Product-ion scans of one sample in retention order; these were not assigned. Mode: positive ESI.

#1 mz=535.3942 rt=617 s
535.400;100 / 533.406;8 / 313.233;7 / 235.130;10 / 223.126;7 / 211.166;6 / 183.137;6 / 179.107;7 / 141.162;6 / 133.098;8

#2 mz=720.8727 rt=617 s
718.494;24 / 717.482;21 / 447.285;33 / 389.252;19 / 309.224;22 / 284.262;29 / 283.260;100 / 233.171;51 / 175.128;34 / 117.087;39

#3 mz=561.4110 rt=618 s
561.415;68 / 559.393;42 / 306.180;18 / 305.170;100 / 277.144;30 / 277.122;17 / 255.225;28 / 218.118;14 / 119.081;15 / 113.091;16

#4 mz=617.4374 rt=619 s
617.437;100 / 615.424;13 / 359.179;9 / 336.182;8 / 335.178;13 / 333.170;29 / 331.146;13 / 317.172;7 / 315.159;12 / 311.272;10

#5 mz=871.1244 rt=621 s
871.121;75 / 869.143;47 / 868.655;64 / 621.421;49 / 328.748;43 / 233.169;54 / 215.141;57 / 186.122;46 / 175.129;87 / 117.088;100

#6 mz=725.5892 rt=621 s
725.585;100 / 723.556;10 / 679.457;12 / 563.379;16 / 505.332;13 / 447.293;8 / 410.275;8 / 397.384;9 / 175.129;12 / 157.120;13

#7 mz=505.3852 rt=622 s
505.382;100 / 397.344;4 / 372.120;4 / 249.145;4 / 219.141;5 / 201.181;4 / 194.980;5 / 121.098;4 / 97.061;5 / 93.066;5

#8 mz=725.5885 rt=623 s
725.589;100 / 723.536;11 / 679.467;8 / 525.344;8 / 505.331;14 / 389.249;20 / 291.214;10 / 233.170;20 / 175.131;9 / 117.087;8

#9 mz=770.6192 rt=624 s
770.619;100 / 767.545;29 / 411.354;17 / 365.132;16 / 337.104;17 / 284.265;29 / 283.170;15 / 263.165;15 / 199.167;18 / 135.123;12

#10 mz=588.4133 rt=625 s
588.422;100 / 585.486;46 / 563.369;60 / 505.341;63 / 448.298;45 / 447.292;74 / 389.248;74 / 331.206;56 / 307.187;59 / 233.171;89

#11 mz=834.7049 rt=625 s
834.705;28 / 832.600;9 / 831.680;7 / 831.553;11 / 311.285;8 / 310.278;23 / 309.276;100 / 227.127;9 / 211.139;9 / 95.082;8

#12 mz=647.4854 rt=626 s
647.481;100 / 645.461;54 / 644.448;8 / 397.370;9 / 355.284;7 / 337.105;74 / 335.188;8 / 333.213;9 / 325.278;9 / 265.142;8

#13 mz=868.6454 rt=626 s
868.644;43 / 291.216;50 / 273.184;56 / 244.164;55 / 233.173;90 / 215.143;57 / 186.121;70 / 175.130;100 / 157.119;53 / 117.087;73

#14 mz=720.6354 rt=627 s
718.493;7 / 717.483;10 / 679.463;5 / 621.416;6 / 563.368;6 / 505.338;8 / 438.289;6 / 284.264;37 / 283.261;100 / 87.041;7

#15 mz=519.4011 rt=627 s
519.404;22 / 517.385;14 / 255.228;6 / 236.131;15 / 235.127;100 / 233.111;18 / 232.109;6 / 150.101;5 / 135.115;6 / 131.081;6

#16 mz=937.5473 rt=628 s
937.548;100 / 935.530;47 / 934.756;3 / 934.685;6 / 880.489;3 / 582.242;3 / 526.158;3 / 469.104;3 / 414.032;5 / 279.223;2

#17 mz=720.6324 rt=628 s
720.635;7 / 718.507;11 / 717.497;8 / 621.424;6 / 505.332;7 / 363.207;6 / 284.263;18 / 283.262;100 / 175.130;6 / 117.086;11

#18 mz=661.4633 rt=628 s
661.461;100 / 659.474;12 / 505.371;12 / 490.368;9 / 489.354;23 / 406.228;8 / 405.217;9 / 379.246;7 / 311.292;8 / 109.096;8

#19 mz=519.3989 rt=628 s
519.397;18 / 517.408;8 / 517.341;8 / 236.133;12 / 235.129;100 / 233.111;11 / 227.195;7 / 221.112;10 / 207.088;7 / 108.048;8

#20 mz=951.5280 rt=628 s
951.529;100 / 949.715;13 / 949.544;14 / 873.610;8 / 871.626;6 / 652.341;7 / 436.271;6 / 165.121;6 / 151.131;6 / 117.095;6

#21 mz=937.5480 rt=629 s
937.547;100 / 935.532;29 / 525.152;2 / 470.100;2 / 469.093;2 / 414.037;3 / 413.035;3 / 396.027;1 / 395.021;1 / 99.075;2

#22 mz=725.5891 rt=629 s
725.588;100 / 723.561;7 / 621.415;7 / 563.373;8 / 505.329;6 / 447.285;8 / 389.245;6 / 283.261;8 / 199.167;13 / 135.112;6

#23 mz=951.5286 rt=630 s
951.528;100 / 949.731;7 / 949.621;7 / 949.539;18 / 948.682;9 / 948.618;7 / 874.606;5 / 349.241;5 / 245.162;4 / 171.077;4

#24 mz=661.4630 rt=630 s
661.460;100 / 659.465;36 / 658.533;9 / 576.450;8 / 503.359;10 / 303.194;8 / 289.152;8 / 235.164;9 / 190.099;8 / 189.085;8

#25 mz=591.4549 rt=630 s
589.445;41 / 589.398;20 / 588.553;16 / 448.290;21 / 447.292;16 / 445.290;15 / 389.247;20 / 313.199;16 / 308.195;21 / 307.186;100

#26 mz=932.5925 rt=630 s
711.356;34 / 655.296;39 / 581.221;34 / 526.161;29 / 525.158;92 / 469.096;100 / 413.032;94 / 411.015;26 / 396.028;27 / 395.023;100

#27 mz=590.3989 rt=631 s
590.396;82 / 588.556;28 / 587.545;50 / 587.426;63 / 563.379;34 / 505.326;36 / 447.286;37 / 389.252;28 / 317.169;76 / 307.182;100

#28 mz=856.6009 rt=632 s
856.604;65 / 854.633;100 / 853.592;31 / 349.259;34 / 291.214;36 / 233.172;69 / 175.128;66 / 117.086;35 / 115.071;42 / 99.076;39

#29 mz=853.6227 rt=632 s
853.620;100 / 851.590;42 / 342.744;39 / 273.188;34 / 233.168;87 / 221.141;39 / 175.130;98 / 157.118;63 / 115.072;36 / 87.038;37

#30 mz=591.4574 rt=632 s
591.450;20 / 589.722;12 / 589.446;14 / 589.379;10 / 389.248;10 / 318.170;9 / 308.187;17 / 307.186;100 / 159.136;7 / 117.091;7

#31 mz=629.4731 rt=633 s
629.470;82 / 411.368;21 / 346.203;22 / 345.203;100 / 343.190;17 / 343.145;9 / 325.191;11 / 309.272;8 / 283.246;10 / 282.271;16

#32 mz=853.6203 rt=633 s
853.620;57 / 291.215;42 / 261.167;36 / 233.169;82 / 215.153;45 / 203.126;40 / 175.128;55 / 157.118;100 / 117.087;52 / 87.042;46

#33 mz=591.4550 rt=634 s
591.456;55 / 589.457;18 / 525.352;12 / 447.292;18 / 409.253;11 / 389.246;11 / 319.182;14 / 308.188;23 / 307.185;100 / 305.172;10

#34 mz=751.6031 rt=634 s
751.602;100 / 749.518;22 / 748.536;6 / 443.289;6 / 312.295;10 / 311.290;14 / 310.281;13 / 309.279;10 / 227.200;9 / 133.095;7

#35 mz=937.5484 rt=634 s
937.545;100 / 935.533;9 / 934.612;2 / 525.154;2 / 470.099;2 / 415.042;3 / 414.038;2 / 413.032;3 / 396.027;3 / 395.019;3

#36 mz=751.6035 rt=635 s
751.606;100 / 749.603;18 / 749.515;71 / 617.373;9 / 311.293;20 / 310.283;12 / 309.278;10 / 227.201;12 / 209.115;9 / 177.112;8

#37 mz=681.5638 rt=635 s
681.566;51 / 679.538;8 / 401.230;9 / 366.138;28 / 365.133;100 / 365.086;6 / 337.102;66 / 284.263;8 / 283.255;7 / 199.167;19

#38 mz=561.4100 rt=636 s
561.410;100 / 559.520;10 / 559.393;4 / 282.299;1 / 281.292;2 / 275.122;4 / 249.108;2 / 165.086;2 / 111.078;1 / 105.065;1

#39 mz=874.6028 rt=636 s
874.604;100 / 872.127;55 / 871.622;62 / 871.127;78 / 679.459;39 / 563.369;34 / 505.334;43 / 447.285;33 / 389.252;36 / 186.121;31

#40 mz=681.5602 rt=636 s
681.562;48 / 401.234;14 / 366.137;18 / 365.134;100 / 338.108;5 / 337.102;38 / 199.168;19 / 165.086;7

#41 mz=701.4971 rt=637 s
701.495;96 / 699.558;21 / 699.479;25 / 698.554;24 / 419.234;16 / 418.224;17 / 417.223;15 / 309.276;100 / 289.100;12 / 261.148;16

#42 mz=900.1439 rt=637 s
900.154;77 / 897.721;43 / 897.667;94 / 367.267;42 / 291.212;53 / 233.175;98 / 186.123;58 / 175.131;100 / 157.116;39 / 115.071;36

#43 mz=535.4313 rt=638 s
533.412;17 / 299.303;9 / 282.282;51 / 235.124;7 / 228.200;10 / 227.200;20 / 224.125;14 / 223.126;100 / 191.116;6 / 185.155;14

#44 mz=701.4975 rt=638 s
701.497;87 / 699.561;16 / 699.473;25 / 698.564;28 / 697.554;12 / 545.418;12 / 417.223;31 / 311.296;9 / 309.274;100 / 261.144;10

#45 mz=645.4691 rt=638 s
645.467;100 / 643.460;48 / 642.511;13 / 389.230;28 / 362.199;15 / 361.193;37 / 359.195;20 / 245.113;13 / 177.085;15 / 173.127;16

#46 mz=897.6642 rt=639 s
897.676;73 / 895.709;43 / 894.721;39 / 737.500;70 / 621.421;54 / 563.381;44 / 233.172;94 / 175.128;100 / 157.118;42 / 117.086;73

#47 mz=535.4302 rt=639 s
535.428;29 / 533.414;20 / 282.274;57 / 254.256;13 / 235.128;30 / 234.118;14 / 224.130;24 / 223.128;100 / 185.149;23 / 158.961;14

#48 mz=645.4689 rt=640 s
645.467;100 / 643.437;32 / 642.497;26 / 389.222;23 / 361.195;17 / 359.179;16 / 333.204;15 / 281.259;11 / 177.086;25 / 89.054;11

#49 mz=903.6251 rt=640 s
903.628;100 / 901.627;48 / 900.639;77 / 679.467;32 / 447.290;51 / 244.163;38 / 233.174;29 / 215.142;29 / 175.128;39 / 117.086;39

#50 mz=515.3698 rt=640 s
515.365;100 / 443.343;17 / 262.136;11 / 259.124;8 / 250.106;9 / 249.109;13 / 235.122;21 / 189.158;8 / 112.078;10 / 95.091;8

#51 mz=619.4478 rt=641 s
619.443;100 / 617.438;76 / 617.376;19 / 360.213;19 / 335.176;19 / 269.246;21 / 227.201;19 / 209.079;12 / 195.105;14 / 105.067;12

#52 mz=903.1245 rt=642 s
903.124;100 / 901.623;31 / 901.150;32 / 900.648;73 / 900.143;57 / 244.162;34 / 233.174;31 / 215.142;33 / 186.121;32 / 175.130;32

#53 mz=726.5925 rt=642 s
726.591;100 / 724.563;14 / 723.565;12 / 723.513;6 / 447.296;7 / 443.284;7 / 397.377;8 / 317.205;5 / 267.156;5 / 163.108;5

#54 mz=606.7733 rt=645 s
604.459;38 / 563.373;52 / 506.335;31 / 505.328;54 / 447.289;100 / 389.252;33 / 313.197;29 / 233.171;45 / 175.129;38 / 117.089;49

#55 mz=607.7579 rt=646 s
605.431;49 / 563.370;83 / 505.335;86 / 447.288;100 / 389.250;56 / 331.206;41 / 233.170;47 / 175.129;72 / 117.089;66 / 115.071;54

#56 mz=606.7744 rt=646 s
603.447;39 / 563.373;92 / 505.335;62 / 447.289;100 / 438.292;38 / 389.251;57 / 233.172;98 / 175.129;94 / 117.086;74 / 115.068;35

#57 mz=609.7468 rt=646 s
609.745;100 / 563.378;36 / 505.333;37 / 503.309;20 / 447.289;36 / 409.262;20 / 389.252;56 / 291.217;26 / 175.131;21 / 117.089;37

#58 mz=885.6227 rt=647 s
885.621;47 / 883.655;24 / 883.132;26 / 882.653;28 / 881.607;23 / 233.172;29 / 229.139;26 / 175.129;100 / 158.123;24 / 117.088;32

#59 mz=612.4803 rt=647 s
610.412;32 / 610.078;41 / 609.746;100 / 609.487;12 / 609.407;43 / 293.174;17 / 275.161;14 / 195.095;13 / 167.104;8 / 123.079;8

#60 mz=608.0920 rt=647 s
563.372;85 / 505.332;94 / 447.290;100 / 409.265;47 / 389.249;70 / 331.205;43 / 233.173;56 / 186.123;46 / 175.128;59 / 117.087;64

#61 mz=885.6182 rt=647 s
885.629;87 / 883.687;58 / 883.582;40 / 882.648;58 / 882.606;44 / 233.173;59 / 215.165;49 / 175.130;100 / 117.088;35 / 115.072;46

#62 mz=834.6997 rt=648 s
834.704;12 / 832.645;7 / 832.591;9 / 831.688;7 / 831.569;9 / 765.568;18 / 764.571;42 / 335.297;8 / 310.276;10 / 309.275;100

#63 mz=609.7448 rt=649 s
609.745;100 / 563.370;24 / 506.338;23 / 505.329;25 / 467.303;18 / 447.292;36 / 389.246;48 / 233.172;20 / 175.130;19 / 117.085;20

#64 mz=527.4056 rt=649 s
527.404;39 / 525.413;10 / 245.152;5 / 244.136;9 / 243.133;100 / 119.079;5 / 105.064;5

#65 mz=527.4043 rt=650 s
527.403;45 / 525.406;9 / 244.136;16 / 243.133;100 / 229.077;5

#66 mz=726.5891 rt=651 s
726.589;100 / 724.569;22 / 723.570;20 / 471.307;5 / 445.258;8 / 284.266;10 / 283.261;5 / 261.149;5 / 149.095;6 / 137.102;6

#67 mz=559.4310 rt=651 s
559.430;18 / 276.163;16 / 275.159;100 / 261.145;11

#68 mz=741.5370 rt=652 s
739.549;31 / 725.569;56 / 724.567;100 / 563.518;34 / 562.516;63 / 545.518;35 / 544.506;100 / 291.211;32 / 262.251;38 / 233.171;43

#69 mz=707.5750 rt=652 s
707.574;100 / 705.520;19 / 704.519;12 / 643.427;14 / 367.139;7 / 366.136;25 / 365.134;92 / 312.295;8 / 311.288;57 / 309.275;8

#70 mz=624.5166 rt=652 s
622.449;100 / 621.445;91 / 365.142;12 / 317.170;27 / 315.163;12 / 296.195;19 / 211.104;12 / 195.096;14 / 183.096;17 / 145.095;11

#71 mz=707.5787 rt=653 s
707.578;100 / 705.538;13 / 705.494;7 / 704.530;5 / 643.433;34 / 397.341;6 / 366.137;11 / 365.133;88 / 311.289;22 / 227.198;8

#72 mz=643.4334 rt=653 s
643.434;100 / 641.476;32 / 389.228;17 / 387.256;7 / 385.237;12 / 359.184;16 / 333.164;7 / 327.203;7 / 234.078;8 / 233.073;43

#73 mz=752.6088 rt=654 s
752.609;100 / 750.557;8 / 749.572;12 / 629.442;8 / 469.258;6 / 311.288;16 / 267.160;7 / 211.132;8 / 177.112;10 / 89.055;11

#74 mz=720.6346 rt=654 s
720.642;6 / 717.497;5 / 308.268;4 / 307.261;14 / 284.264;28 / 283.261;100

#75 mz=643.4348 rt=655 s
643.435;100 / 641.494;20 / 389.228;32 / 387.252;23 / 385.234;27 / 359.189;13 / 333.168;31 / 253.067;19 / 233.074;33 / 181.047;26

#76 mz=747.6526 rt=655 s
745.843;6 / 745.534;18 / 745.174;8 / 546.514;5 / 353.305;4 / 311.292;7 / 310.279;29 / 309.278;100 / 263.257;10 / 262.252;9

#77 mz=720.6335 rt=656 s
718.586;5 / 717.505;6 / 309.275;4 / 307.260;15 / 284.265;22 / 283.260;100

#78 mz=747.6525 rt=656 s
747.646;4 / 745.561;9 / 745.526;11 / 745.174;6 / 744.543;7 / 311.290;8 / 310.281;17 / 309.277;100

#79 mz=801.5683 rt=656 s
799.579;72 / 799.532;80 / 797.642;51 / 795.552;49 / 483.383;38 / 447.288;38 / 338.100;61 / 175.130;100 / 117.088;39 / 115.072;50

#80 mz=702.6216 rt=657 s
700.532;9 / 459.380;6 / 419.239;7 / 417.223;20 / 365.137;9 / 337.102;7 / 311.292;32 / 310.283;7 / 309.276;100 / 261.137;7

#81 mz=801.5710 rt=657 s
799.568;100 / 797.604;39 / 795.547;37 / 337.102;86 / 307.257;36 / 293.208;37 / 291.211;41 / 175.129;75 / 157.118;92 / 117.088;91

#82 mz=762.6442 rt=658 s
760.562;6 / 759.554;8 / 337.100;7 / 327.288;5 / 323.253;7 / 309.274;4 / 308.264;8 / 307.260;37 / 284.265;21 / 283.260;100

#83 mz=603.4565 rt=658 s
603.454;34 / 601.439;15 / 320.186;21 / 319.184;100 / 318.168;4 / 317.170;43 / 307.184;4

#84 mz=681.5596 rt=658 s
681.561;69 / 679.542;21 / 366.139;25 / 365.132;100 / 338.106;13 / 337.102;32 / 285.270;4

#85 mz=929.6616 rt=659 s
929.667;100 / 927.696;25 / 927.646;24 / 926.640;15 / 273.182;19 / 233.173;15 / 175.127;30 / 157.119;25 / 117.087;17 / 115.071;17

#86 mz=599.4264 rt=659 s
597.475;14 / 443.345;15 / 412.363;29 / 411.356;56 / 319.183;100 / 317.169;72 / 261.182;15 / 195.096;12 / 151.108;13 / 107.078;10

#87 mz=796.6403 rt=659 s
796.632;86 / 793.555;14 / 737.488;15 / 505.339;25 / 365.129;13 / 337.101;19 / 233.173;14 / 227.197;100 / 215.139;13 / 117.085;29

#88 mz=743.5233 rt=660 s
741.527;42 / 724.572;32 / 621.415;29 / 562.514;59 / 544.504;39 / 447.293;29 / 309.275;100 / 175.129;31 / 157.119;39 / 117.087;28

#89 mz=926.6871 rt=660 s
926.682;100 / 923.007;43 / 737.492;40 / 291.214;34 / 273.183;42 / 233.169;79 / 215.157;34 / 186.118;35 / 175.129;93 / 117.086;98

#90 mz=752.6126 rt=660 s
752.607;100 / 750.585;8 / 749.543;18 / 617.431;10 / 471.269;8 / 411.357;7 / 311.298;10 / 237.146;8 / 227.197;57 / 215.070;9

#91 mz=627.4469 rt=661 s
625.443;64 / 563.371;70 / 505.339;37 / 389.254;42 / 319.192;41 / 233.174;70 / 186.122;37 / 176.131;39 / 175.129;50 / 117.088;100

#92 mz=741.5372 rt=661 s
741.536;83 / 724.569;48 / 679.460;51 / 562.517;46 / 544.507;58 / 308.145;45 / 269.099;80 / 233.170;100 / 175.131;68 / 117.087;75

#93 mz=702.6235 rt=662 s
700.517;7 / 700.475;9 / 443.359;5 / 419.241;5 / 417.227;10 / 403.242;6 / 365.134;12 / 311.291;19 / 310.280;29 / 309.276;100

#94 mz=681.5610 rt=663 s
681.561;100 / 679.546;20 / 401.223;5 / 399.205;3 / 366.137;16 / 365.133;81 / 338.105;4 / 337.101;41 / 284.262;7 / 283.260;4

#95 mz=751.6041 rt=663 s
751.601;100 / 749.661;5 / 749.572;8 / 748.586;5 / 748.519;7 / 547.423;5 / 311.289;10 / 310.280;13 / 228.202;9 / 227.196;70

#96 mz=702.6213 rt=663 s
699.541;6 / 699.465;5 / 417.221;12 / 415.215;5 / 403.246;7 / 365.128;14 / 312.294;7 / 311.291;32 / 310.277;31 / 309.276;100

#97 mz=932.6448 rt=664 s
932.642;79 / 931.141;31 / 930.663;44 / 930.167;51 / 929.666;100 / 929.161;70 / 621.416;24 / 215.143;28 / 186.121;25 / 175.129;21

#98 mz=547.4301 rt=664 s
547.429;30 / 545.418;21 / 544.407;4 / 337.105;5 / 236.133;9 / 235.128;100 / 219.094;6 / 172.121;4 / 161.107;5 / 159.117;5

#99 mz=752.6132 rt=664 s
752.607;64 / 749.606;10 / 749.526;7 / 469.292;10 / 312.288;6 / 311.284;11 / 310.281;10 / 283.257;7 / 228.198;15 / 227.197;100

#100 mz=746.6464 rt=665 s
746.646;8 / 744.846;15 / 744.529;17 / 743.564;9 / 554.368;6 / 505.332;7 / 311.293;11 / 310.279;28 / 309.276;100 / 233.171;5

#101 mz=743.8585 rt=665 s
741.570;33 / 741.530;35 / 737.499;36 / 679.455;35 / 563.367;33 / 544.503;29 / 505.328;31 / 310.277;44 / 309.278;100 / 175.133;31

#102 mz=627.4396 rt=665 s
621.415;77 / 563.374;100 / 506.336;45 / 505.339;66 / 447.290;72 / 389.251;95 / 233.172;77 / 175.131;69 / 117.086;72 / 115.072;50

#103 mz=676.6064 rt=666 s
391.245;7 / 366.135;9 / 365.134;51 / 337.102;30 / 307.259;13 / 284.264;21 / 283.260;100

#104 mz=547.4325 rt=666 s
547.427;57 / 545.410;30 / 337.101;40 / 327.306;8 / 261.149;15 / 245.160;6 / 236.124;6 / 235.128;100 / 186.136;6 / 101.057;6

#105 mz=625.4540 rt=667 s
623.464;95 / 621.421;61 / 563.379;70 / 505.330;74 / 447.291;100 / 389.252;71 / 233.174;75 / 186.120;34 / 175.130;78 / 117.088;53

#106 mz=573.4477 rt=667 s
573.443;53 / 571.427;8 / 412.358;7 / 411.359;25 / 365.124;6 / 337.107;12 / 303.181;7 / 262.147;18 / 261.143;100 / 233.075;8

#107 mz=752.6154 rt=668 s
752.610;58 / 750.569;11 / 749.549;4 / 685.503;4 / 328.746;4 / 313.294;4 / 311.294;8 / 228.199;11 / 227.231;5 / 227.198;100

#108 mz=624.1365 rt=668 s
621.419;43 / 563.377;43 / 505.333;68 / 447.290;95 / 389.248;63 / 331.203;42 / 233.171;83 / 175.128;100 / 157.118;42 / 117.087;76

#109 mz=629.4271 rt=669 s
629.429;100 / 627.457;61 / 621.416;42 / 563.373;59 / 505.331;74 / 447.291;63 / 389.252;56 / 283.261;62 / 233.172;48 / 117.086;45

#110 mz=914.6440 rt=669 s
914.645;100 / 912.683;34 / 912.650;47 / 912.160;23 / 911.664;40 / 233.170;30 / 175.129;40 / 159.134;23 / 157.119;47 / 117.087;44

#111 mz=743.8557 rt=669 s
741.529;63 / 737.498;32 / 621.417;36 / 447.288;32 / 309.276;100 / 291.213;38 / 233.171;48 / 175.128;40 / 157.120;43 / 117.085;53

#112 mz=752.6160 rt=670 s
752.611;47 / 750.550;11 / 749.579;12 / 748.564;9 / 469.296;5 / 312.291;5 / 311.283;6 / 310.281;5 / 228.200;12 / 227.197;100

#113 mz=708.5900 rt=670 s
708.582;99 / 705.570;6 / 427.243;6 / 366.133;18 / 365.133;100 / 312.295;7 / 311.285;20 / 228.199;17 / 227.197;87 / 183.109;6

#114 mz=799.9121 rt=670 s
797.652;70 / 797.568;40 / 796.641;100 / 621.417;38 / 233.170;44 / 227.198;95 / 226.948;33 / 175.129;69 / 157.117;36 / 117.087;66

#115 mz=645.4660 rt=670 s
645.464;100 / 643.487;25 / 643.442;14 / 388.252;14 / 387.245;24 / 363.266;10 / 359.222;12 / 347.222;14 / 333.164;42 / 115.071;16

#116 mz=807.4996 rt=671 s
494.389;28 / 493.384;100 / 337.103;33

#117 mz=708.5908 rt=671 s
708.584;78 / 705.526;8 / 366.137;9 / 365.133;95 / 311.296;7 / 228.200;14 / 227.198;100 / 133.082;6 / 125.092;7 / 113.133;5

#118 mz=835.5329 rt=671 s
495.389;7 / 494.391;29 / 493.385;100 / 366.139;17 / 365.134;90

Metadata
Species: Homo sapiens
Instrument: maXis
Study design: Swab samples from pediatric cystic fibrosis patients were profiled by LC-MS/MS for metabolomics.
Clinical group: pediatric cystic fibrosis
Method: maXis LC-MS/MS
Title: Pediatric CF samples
Tags: Cystic fibrosis, pediatric
